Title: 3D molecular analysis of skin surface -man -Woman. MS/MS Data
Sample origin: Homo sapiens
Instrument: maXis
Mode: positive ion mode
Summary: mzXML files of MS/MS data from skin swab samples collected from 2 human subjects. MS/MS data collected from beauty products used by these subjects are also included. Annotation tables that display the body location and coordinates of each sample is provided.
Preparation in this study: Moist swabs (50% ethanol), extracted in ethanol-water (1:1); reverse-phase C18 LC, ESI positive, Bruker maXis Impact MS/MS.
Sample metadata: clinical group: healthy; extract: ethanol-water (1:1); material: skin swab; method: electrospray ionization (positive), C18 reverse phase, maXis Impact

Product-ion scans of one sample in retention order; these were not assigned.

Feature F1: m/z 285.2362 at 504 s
mz: [186.132, 219.063, 216.086, 215.195, 283.109, 125.098, 173.150, 176.119, 177.002, 226.173, 265.259, 167.942, 283.166, 150.835]
intensity: [100, 94, 91, 85, 79, 72, 72, 72, 72, 62, 57, 38, 19, 11]

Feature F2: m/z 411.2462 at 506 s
mz: [409.222, 299.964, 251.130, 241.125, 184.896, 378.052, 409.289, 282.142, 217.073, 226.946, 409.325, 394.402, 391.278, 323.220, 307.255, 308.813, 372.320, 346.686, 365.962, 405.810, 391.329]
intensity: [100, 81, 80, 77, 69, 66, 66, 64, 59, 58, 58, 56, 55, 53, 50, 44, 42, 39, 33, 31, 27]

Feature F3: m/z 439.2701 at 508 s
mz: [437.248, 422.842, 302.218, 291.936, 195.129, 217.199, 137.128, 359.232, 300.205, 339.242, 301.226, 436.823, 383.336, 381.192, 356.060]
intensity: [100, 82, 79, 71, 65, 62, 59, 51, 50, 50, 47, 47, 39, 38, 21]

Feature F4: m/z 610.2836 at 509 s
mz: [576.883, 576.381, 577.385, 542.938, 607.404, 498.874, 404.236, 587.385, 270.967, 369.071, 608.523, 251.140, 577.884, 607.443, 472.904, 553.281, 558.362, 135.007, 474.944, 578.377, 307.004, 470.937]
intensity: [100, 85, 80, 29, 29, 28, 27, 27, 26, 26, 24, 23, 23, 23, 22, 22, 22, 21, 21, 21, 20, 19]

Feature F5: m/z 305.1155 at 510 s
mz: [303.109, 219.938, 303.160, 115.891, 184.890, 176.978, 272.207, 285.273, 172.104, 234.249]
intensity: [100, 89, 73, 71, 65, 60, 58, 58, 56, 26]

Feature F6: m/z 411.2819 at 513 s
mz: [215.262, 409.357, 156.175, 296.904, 303.711, 330.325, 216.918, 201.033, 354.746, 371.173, 304.336, 358.316, 227.186, 409.313, 306.175, 404.808, 99.078, 313.679, 314.857, 409.679, 286.999, 223.042]
intensity: [100, 95, 93, 89, 89, 86, 82, 80, 75, 75, 68, 68, 64, 55, 43, 39, 34, 34, 30, 30, 27, 14]

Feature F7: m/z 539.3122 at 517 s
mz: [270.977, 539.311, 508.293, 93.931, 453.992, 169.053, 227.967, 502.468, 519.403, 536.282, 272.186, 332.953, 507.310, 173.077, 102.007, 233.006, 135.003, 282.243, 226.949, 315.292, 537.642, 537.490]
intensity: [100, 76, 71, 61, 61, 56, 53, 52, 49, 48, 47, 47, 47, 46, 44, 44, 43, 43, 42, 41, 37, 35]

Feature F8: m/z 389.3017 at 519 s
mz: [149.026, 347.272, 387.239, 167.044, 282.948, 329.317, 387.371, 255.268, 256.261, 255.984, 174.991, 149.097, 121.142, 337.108]
intensity: [100, 27, 25, 20, 19, 19, 19, 18, 18, 17, 10, 7, 5, 3]

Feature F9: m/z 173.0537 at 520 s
mz: [156.038, 77.953, 159.093, 142.084]
intensity: [100, 82, 82, 62]

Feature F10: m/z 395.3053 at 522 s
mz: [393.207, 145.110, 145.965, 347.962, 377.379, 270.993, 331.266, 395.304, 313.161, 243.945, 291.888, 226.955, 279.301, 256.963, 109.102, 135.004, 184.982, 213.162, 325.008, 313.277, 255.211, 107.956]
intensity: [100, 36, 35, 33, 33, 32, 32, 31, 29, 29, 29, 28, 28, 24, 23, 23, 21, 21, 18, 18, 10, 4]

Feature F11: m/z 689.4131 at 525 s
mz: [349.924, 654.360, 541.099, 522.100, 488.871, 480.909, 466.014, 686.456, 270.985, 298.274, 305.876, 600.791, 320.807, 134.997, 590.974, 620.847, 362.923, 474.936, 327.110, 483.876, 686.469, 534.325]
intensity: [100, 100, 96, 92, 90, 88, 84, 84, 82, 80, 80, 80, 78, 76, 72, 70, 68, 68, 66, 66, 66, 64]

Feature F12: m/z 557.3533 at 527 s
mz: [554.859, 555.349, 555.422, 352.894, 553.884, 365.117, 480.983, 215.058, 436.873, 555.298, 218.918, 354.057, 372.247, 376.896, 550.900, 284.907, 513.266, 544.464, 554.360, 434.754, 374.909, 555.501]
intensity: [100, 91, 70, 63, 54, 53, 50, 46, 46, 46, 44, 44, 42, 42, 41, 40, 40, 40, 40, 38, 36, 35]

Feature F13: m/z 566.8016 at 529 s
mz: [226.951, 362.935, 500.872, 464.276, 501.834, 432.781, 359.889, 536.825, 355.219, 313.274, 519.960, 183.101, 430.916, 349.188, 158.965, 173.079, 556.712, 565.200, 363.947, 365.132, 534.785, 156.080]
intensity: [100, 92, 67, 55, 48, 47, 45, 45, 43, 42, 41, 40, 40, 37, 36, 36, 36, 36, 35, 34, 33, 28]

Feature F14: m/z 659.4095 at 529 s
mz: [657.359, 135.009, 659.405, 589.402, 657.458, 593.298, 531.876, 207.105, 363.932, 626.432, 548.358, 656.117, 397.185, 340.676, 363.298, 550.326, 639.539, 272.986, 583.086, 270.980, 417.901, 592.808]
intensity: [100, 36, 35, 34, 33, 31, 30, 30, 29, 28, 26, 26, 25, 24, 24, 24, 23, 22, 22, 21, 21, 21]

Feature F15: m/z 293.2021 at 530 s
mz: [160.136, 158.965, 273.217, 100.081, 151.050, 263.156, 102.093, 159.935, 161.134, 275.229, 126.977, 226.958, 158.116, 162.109, 261.120, 162.949, 291.216, 236.827]
intensity: [100, 29, 28, 14, 12, 12, 10, 10, 10, 10, 10, 8, 6, 6, 6, 6, 6, 4]

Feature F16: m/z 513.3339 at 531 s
mz: [226.954, 239.010, 407.793, 510.347, 135.005, 472.329, 475.687, 373.992, 511.825, 352.038, 478.925, 174.092, 244.978, 392.933, 242.933, 510.853, 243.929, 428.895, 429.864, 498.781, 411.095, 507.135]
intensity: [100, 68, 65, 61, 56, 56, 56, 54, 51, 47, 46, 45, 45, 45, 42, 42, 41, 40, 40, 40, 38, 38]

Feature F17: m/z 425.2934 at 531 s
mz: [425.290, 123.119, 135.005, 234.786, 333.185, 292.930, 359.025, 202.990, 378.919, 289.158, 423.325, 417.978, 147.119, 159.051, 288.925, 358.094, 375.803, 383.266, 423.177, 300.712, 357.116, 270.973]
intensity: [100, 38, 38, 38, 38, 36, 33, 31, 30, 29, 29, 28, 27, 26, 25, 25, 25, 25, 25, 25, 25, 24]

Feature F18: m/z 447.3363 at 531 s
mz: [255.270, 313.314, 445.253, 424.480, 406.006, 264.941, 441.653, 158.018, 315.324, 444.103, 445.324, 226.949, 135.001, 371.357, 243.948, 207.093, 351.016, 379.927, 381.296, 217.123, 444.296, 444.866]
intensity: [100, 67, 41, 37, 36, 35, 35, 32, 32, 29, 29, 28, 27, 27, 26, 25, 25, 25, 25, 24, 24, 23]

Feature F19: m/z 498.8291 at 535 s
mz: [226.953, 158.967, 463.276, 497.324, 320.868, 452.826, 217.105, 362.931, 227.958, 270.990, 319.144, 90.975, 294.939, 496.291, 425.173, 332.071, 482.232, 201.086, 476.950, 290.262, 430.929, 411.361]
intensity: [100, 44, 34, 28, 26, 24, 23, 23, 21, 21, 20, 19, 19, 19, 19, 18, 18, 18, 18, 17, 17, 17]

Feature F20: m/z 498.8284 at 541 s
mz: [226.952, 132.996, 497.311, 362.926, 319.123, 216.171, 470.942, 183.098, 184.882, 294.949, 389.101, 375.083, 411.030, 433.209, 455.307, 382.336, 323.919, 442.837, 458.940, 496.238, 497.276, 270.974]
intensity: [100, 27, 23, 22, 21, 20, 20, 19, 19, 18, 16, 15, 15, 15, 15, 13, 12, 12, 11, 11, 7, 6]

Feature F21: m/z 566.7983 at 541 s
mz: [226.953, 362.925, 294.938, 137.138, 158.965, 364.871, 556.755, 346.742, 141.163, 364.928, 430.926, 563.863, 432.919, 449.200, 564.870, 563.466, 565.187, 228.950, 493.339, 209.045, 311.301, 564.358]
intensity: [100, 88, 42, 37, 37, 35, 32, 31, 31, 30, 29, 29, 28, 26, 26, 25, 25, 24, 23, 22, 22, 22]

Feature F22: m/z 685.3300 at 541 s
mz: [683.432, 226.952, 456.369, 535.952, 261.168, 327.103, 422.928, 111.107, 683.021, 683.510, 284.266, 526.872, 593.226, 682.663, 315.228, 327.247, 509.240, 658.761, 516.360, 635.305, 424.956, 244.981]
intensity: [100, 48, 30, 28, 28, 28, 28, 27, 27, 27, 27, 27, 27, 26, 25, 25, 25, 25, 25, 24, 24, 23]

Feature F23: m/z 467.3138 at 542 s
mz: [465.308, 135.000, 465.372, 253.073, 226.948, 465.456, 410.893, 465.156, 121.144, 460.331, 464.307, 329.227, 461.964, 270.974, 164.010, 306.036, 423.239, 464.791, 465.422, 173.101, 370.782]
intensity: [100, 72, 66, 59, 55, 55, 51, 46, 45, 43, 43, 42, 42, 41, 40, 39, 39, 37, 37, 35, 7]

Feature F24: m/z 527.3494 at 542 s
mz: [525.292, 265.966, 286.215, 527.354, 502.589, 230.150, 184.888, 419.265, 183.166, 226.964, 479.976, 493.264, 525.507, 513.041, 524.540, 489.910, 524.363, 525.231, 238.263, 363.158, 452.407, 230.256]
intensity: [100, 46, 43, 42, 35, 34, 31, 30, 29, 29, 27, 24, 24, 23, 23, 22, 22, 22, 21, 21, 21, 20]

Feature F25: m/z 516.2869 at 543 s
mz: [135.003, 246.051, 406.219, 315.001, 307.231, 469.306, 513.275, 447.896, 244.975, 200.957, 473.844, 513.411, 367.250, 469.138, 445.971, 162.048, 242.846, 381.927, 470.247, 231.087, 446.888, 315.235]
intensity: [100, 70, 65, 58, 54, 54, 54, 53, 49, 48, 48, 48, 47, 47, 43, 41, 41, 41, 41, 39, 38, 37]

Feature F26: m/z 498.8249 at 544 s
mz: [158.963, 226.953, 362.931, 497.274, 430.685, 430.909, 217.067, 184.893, 211.209, 308.708, 173.074, 495.329, 430.314, 227.953, 135.007, 281.114, 434.925, 271.059, 496.326, 320.871, 363.921, 431.914]
intensity: [100, 99, 96, 64, 61, 52, 42, 42, 40, 40, 39, 39, 38, 37, 36, 36, 36, 34, 34, 33, 33, 32]

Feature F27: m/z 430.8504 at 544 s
mz: [226.953, 362.925, 158.968, 300.174, 428.714, 429.262, 228.959, 428.224, 249.097, 294.943, 331.306, 295.952, 429.322, 90.979, 311.291, 182.896, 428.388, 312.285, 428.335, 88.881, 292.977, 428.289]
intensity: [100, 60, 53, 37, 34, 33, 30, 30, 30, 29, 26, 25, 25, 24, 24, 23, 22, 21, 21, 20, 20, 20]

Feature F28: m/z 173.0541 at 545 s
mz: [139.043, 126.979, 159.103, 160.104, 171.064]
intensity: [100, 86, 78, 67, 60]

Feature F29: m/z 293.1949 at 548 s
mz: [160.136, 158.965, 161.141, 161.164, 159.980, 273.211, 104.093, 144.036, 291.137, 134.984, 226.958, 274.226, 142.127, 156.949, 88.011, 160.855, 142.994]
intensity: [100, 18, 12, 11, 8, 8, 8, 6, 6, 6, 6, 6, 6, 5, 5, 4, 3]

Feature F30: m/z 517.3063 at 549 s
mz: [314.999, 268.960, 485.274, 515.305, 337.163, 486.243, 243.937, 515.359, 226.958, 235.729, 233.115, 381.289, 295.941, 383.001, 379.919, 381.091, 294.946, 135.006, 352.897, 316.013, 245.003, 350.189]
intensity: [100, 84, 81, 79, 75, 72, 65, 65, 63, 63, 62, 62, 60, 60, 59, 59, 57, 56, 56, 54, 51, 50]

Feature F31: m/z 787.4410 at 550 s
mz: [785.501, 226.953, 785.168, 784.952, 287.951, 756.999, 784.831, 474.972, 763.974, 253.095, 310.003, 421.893, 654.937, 765.857, 243.941, 589.001, 785.590, 127.903, 242.006, 337.934, 365.132, 406.977]
intensity: [100, 91, 60, 46, 43, 42, 42, 41, 40, 40, 39, 39, 39, 39, 38, 38, 38, 37, 37, 37, 37, 36]

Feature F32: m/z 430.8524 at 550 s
mz: [226.951, 294.937, 362.929, 429.323, 158.964, 429.282, 223.134, 428.351, 331.356, 408.930, 294.966, 97.107, 362.142, 429.351, 425.263, 293.998, 295.945, 411.849, 428.295, 396.273, 429.171, 429.251]
intensity: [100, 29, 20, 19, 13, 9, 9, 8, 7, 7, 7, 7, 7, 7, 7, 6, 6, 6, 6, 6, 6, 6]

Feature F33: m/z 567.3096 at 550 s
mz: [430.914, 226.950, 362.930, 564.411, 189.897, 565.215, 564.505, 238.259, 565.365, 431.916, 434.850, 527.342, 458.933, 469.927, 120.001, 431.334, 526.934, 563.843, 158.959, 564.921, 293.686, 422.383]
intensity: [100, 37, 23, 18, 17, 16, 16, 16, 16, 15, 15, 15, 15, 15, 14, 14, 14, 14, 13, 13, 13, 13]

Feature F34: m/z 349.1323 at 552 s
mz: [233.191, 346.138, 347.164, 199.009, 346.312, 347.127, 349.128, 236.925, 322.806]
intensity: [100, 96, 96, 94, 85, 67, 65, 41, 30]

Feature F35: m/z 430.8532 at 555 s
mz: [226.954, 158.968, 429.309, 362.921, 321.241, 415.277, 318.171, 429.204, 124.958, 428.310, 177.090, 267.731, 295.089, 246.841, 294.997, 227.954, 347.412, 298.851, 429.171, 294.939, 386.115, 411.994]
intensity: [100, 32, 29, 24, 20, 19, 18, 16, 16, 16, 15, 15, 15, 14, 14, 14, 13, 13, 13, 11, 10, 10]

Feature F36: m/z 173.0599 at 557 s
mz: [92.037, 93.989, 171.099, 117.070, 147.155, 135.864, 107.976]
intensity: [100, 93, 93, 87, 84, 62, 51]

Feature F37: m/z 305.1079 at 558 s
mz: [303.100, 216.766, 239.142, 199.066, 167.992, 303.136, 303.181]
intensity: [100, 94, 89, 79, 72, 66, 49]

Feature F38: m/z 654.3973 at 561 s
mz: [270.983, 226.952, 625.542, 243.945, 398.849, 619.429, 135.007, 651.436, 314.995, 370.181, 515.903, 380.952, 315.232, 379.928, 399.223, 283.257, 377.967, 488.854, 447.902, 618.430, 622.406, 520.079]
intensity: [100, 69, 54, 53, 46, 46, 45, 45, 43, 42, 42, 40, 39, 38, 38, 37, 37, 37, 36, 36, 36, 35]

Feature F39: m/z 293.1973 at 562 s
mz: [160.135, 226.953, 158.964, 158.981, 273.241, 139.072, 110.914, 90.981, 140.111, 142.123, 273.219, 116.114, 161.141, 224.170, 226.096, 291.189, 112.078, 225.133, 273.228, 291.134, 164.952, 274.230]
intensity: [100, 58, 37, 28, 28, 21, 19, 17, 17, 17, 17, 16, 16, 15, 15, 14, 14, 14, 13, 12, 11, 11]

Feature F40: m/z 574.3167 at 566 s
mz: [242.933, 270.966, 572.312, 310.922, 407.174, 144.079, 135.014, 203.104, 213.078, 421.011, 507.355, 508.355, 269.956, 440.949, 252.289, 571.430, 507.822, 406.958, 508.145, 572.153, 435.996, 525.867]
intensity: [100, 95, 95, 90, 90, 83, 81, 78, 78, 75, 75, 75, 71, 71, 69, 69, 68, 66, 64, 64, 63, 61]

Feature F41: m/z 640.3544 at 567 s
mz: [569.318, 430.917, 187.012, 142.942, 265.972, 634.518, 283.268, 302.991, 637.348, 437.872, 503.311, 574.474, 595.385, 261.123, 216.924, 374.416, 638.434, 502.687, 507.131, 571.148, 453.097, 227.958]
intensity: [100, 94, 74, 69, 68, 65, 64, 64, 61, 57, 57, 56, 56, 54, 53, 53, 53, 51, 51, 51, 50, 47]

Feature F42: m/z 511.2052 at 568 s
mz: [142.942, 509.246, 508.327, 484.345, 509.333, 224.942, 147.121, 474.316, 476.794, 144.936, 264.925, 374.235, 173.080, 423.956, 226.952, 266.960, 508.564, 270.979, 439.198, 398.897, 394.869, 508.252]
intensity: [100, 32, 27, 25, 21, 21, 19, 19, 17, 17, 17, 17, 17, 16, 14, 14, 14, 14, 13, 12, 11, 11]

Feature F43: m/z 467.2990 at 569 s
mz: [265.963, 464.285, 465.340, 226.102, 401.951, 465.307, 308.087, 329.234, 424.300, 450.386, 453.199, 107.976, 158.033, 396.096, 445.954, 320.066, 410.159]
intensity: [100, 49, 47, 46, 46, 40, 39, 39, 39, 38, 36, 33, 32, 32, 30, 23, 21]

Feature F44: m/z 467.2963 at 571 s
mz: [464.302, 329.240, 401.943, 264.932, 397.226, 465.151, 329.112, 292.961, 265.969, 464.182]
intensity: [100, 69, 68, 66, 65, 65, 58, 43, 40, 38]

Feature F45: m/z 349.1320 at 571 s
mz: [280.781, 116.110, 265.960, 168.966, 249.965, 218.180, 282.160, 311.288, 347.169, 338.752, 135.007, 347.206, 279.109, 282.036, 308.185, 107.118]
intensity: [100, 90, 85, 81, 81, 73, 66, 63, 63, 61, 54, 53, 49, 47, 47, 10]

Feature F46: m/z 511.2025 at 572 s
mz: [142.937, 508.118, 507.808, 270.323, 480.246, 309.989, 297.258, 344.988, 122.101, 135.113, 144.941, 203.038, 304.986, 509.230, 226.949, 508.343, 133.992, 286.956, 376.008, 508.584, 427.183, 509.325]
intensity: [100, 40, 30, 26, 25, 23, 22, 22, 20, 20, 19, 19, 19, 19, 18, 18, 18, 18, 18, 18, 17, 17]

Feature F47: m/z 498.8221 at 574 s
mz: [226.951, 375.086, 314.116, 497.294, 496.290, 495.298, 362.932, 294.939, 378.268, 158.966, 432.111, 463.860, 320.863, 495.245, 491.205, 227.981, 364.938, 458.931, 430.924, 497.233, 328.696, 485.791]
intensity: [100, 16, 15, 13, 13, 12, 12, 12, 11, 11, 11, 11, 10, 10, 10, 9, 9, 8, 8, 8, 7, 6]

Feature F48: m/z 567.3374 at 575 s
mz: [294.940, 226.952, 362.929, 430.905, 417.954, 467.803, 262.115, 158.958, 563.149, 367.010, 565.287, 293.963, 430.851, 551.513, 564.631, 565.391, 315.002, 432.910, 198.132, 355.805, 363.909, 444.321]
intensity: [100, 97, 59, 35, 30, 26, 25, 23, 23, 22, 22, 21, 21, 21, 21, 20, 19, 19, 19, 18, 18, 18]

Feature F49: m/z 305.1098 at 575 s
mz: [303.117, 303.128, 303.138, 174.152, 144.103, 231.087, 221.094, 153.925]
intensity: [100, 92, 79, 65, 62, 56, 42, 12]

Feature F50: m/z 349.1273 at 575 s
mz: [339.964, 336.334, 347.139, 145.960, 266.713, 226.961, 142.118, 281.938, 129.986, 291.158, 155.140, 347.175, 95.967, 122.099, 347.077, 347.038, 128.114, 218.180, 347.424]
intensity: [100, 97, 93, 88, 86, 84, 81, 81, 79, 75, 58, 58, 56, 51, 49, 47, 46, 37, 35]

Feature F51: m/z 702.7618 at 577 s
mz: [226.952, 430.908, 699.536, 265.958, 700.024, 700.564, 566.886, 699.954, 487.416, 562.990, 498.909, 542.930, 669.459, 658.889, 202.999, 362.930, 432.906, 246.098, 265.977, 515.881, 669.958, 286.956]
intensity: [100, 35, 31, 30, 26, 20, 19, 19, 17, 17, 17, 17, 17, 16, 16, 16, 15, 15, 15, 15, 15, 15]

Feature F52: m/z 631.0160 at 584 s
mz: [226.953, 362.926, 598.887, 335.245, 135.016, 165.835, 493.131, 525.284, 309.976, 515.913, 311.923, 158.966, 447.920, 627.383, 628.423, 628.477, 351.714, 430.929, 439.886, 631.024, 294.943, 444.284]
intensity: [100, 53, 37, 32, 30, 29, 27, 27, 26, 26, 25, 24, 24, 23, 23, 23, 23, 23, 23, 23, 22, 22]

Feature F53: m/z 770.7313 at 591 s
mz: [226.952, 158.965, 636.894, 498.915, 566.894, 477.912, 634.876, 727.536, 759.023, 740.556, 702.909, 316.010, 291.726, 768.228, 728.551, 430.918, 569.886, 768.670, 135.007, 362.882, 270.976, 381.302]
intensity: [100, 26, 20, 17, 17, 17, 15, 15, 15, 14, 14, 13, 13, 13, 12, 12, 12, 11, 11, 10, 10, 10]

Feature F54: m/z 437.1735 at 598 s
mz: [435.224, 300.995, 259.082, 270.987, 226.958, 320.867, 135.007, 291.701, 411.930, 216.924, 238.951, 371.141, 435.289, 389.238, 435.174, 437.169, 434.141, 428.013, 222.027, 223.149, 332.847]
intensity: [100, 87, 85, 85, 81, 76, 71, 68, 68, 61, 60, 58, 56, 50, 50, 50, 48, 45, 31, 27, 19]

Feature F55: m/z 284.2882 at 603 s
mz: [251.026, 268.924, 103.083, 263.153, 116.108, 254.141, 224.877, 282.072, 213.968, 215.195, 243.228, 158.900, 223.209, 175.009, 202.899, 243.051, 135.106, 267.168, 93.901, 256.189, 118.877, 172.944]
intensity: [100, 98, 88, 85, 78, 78, 76, 75, 71, 71, 68, 64, 63, 58, 58, 53, 51, 49, 37, 20, 10, 10]

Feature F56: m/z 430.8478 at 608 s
mz: [226.935, 158.955, 429.312, 225.995, 429.279, 97.886, 226.980, 294.914, 367.169, 428.191, 295.998, 427.331, 428.105, 211.913, 387.092, 95.900, 309.262, 217.104, 273.136, 362.900, 361.075, 429.205]
intensity: [100, 20, 14, 10, 10, 10, 10, 9, 9, 9, 9, 8, 7, 7, 7, 7, 7, 7, 6, 6, 5, 5]
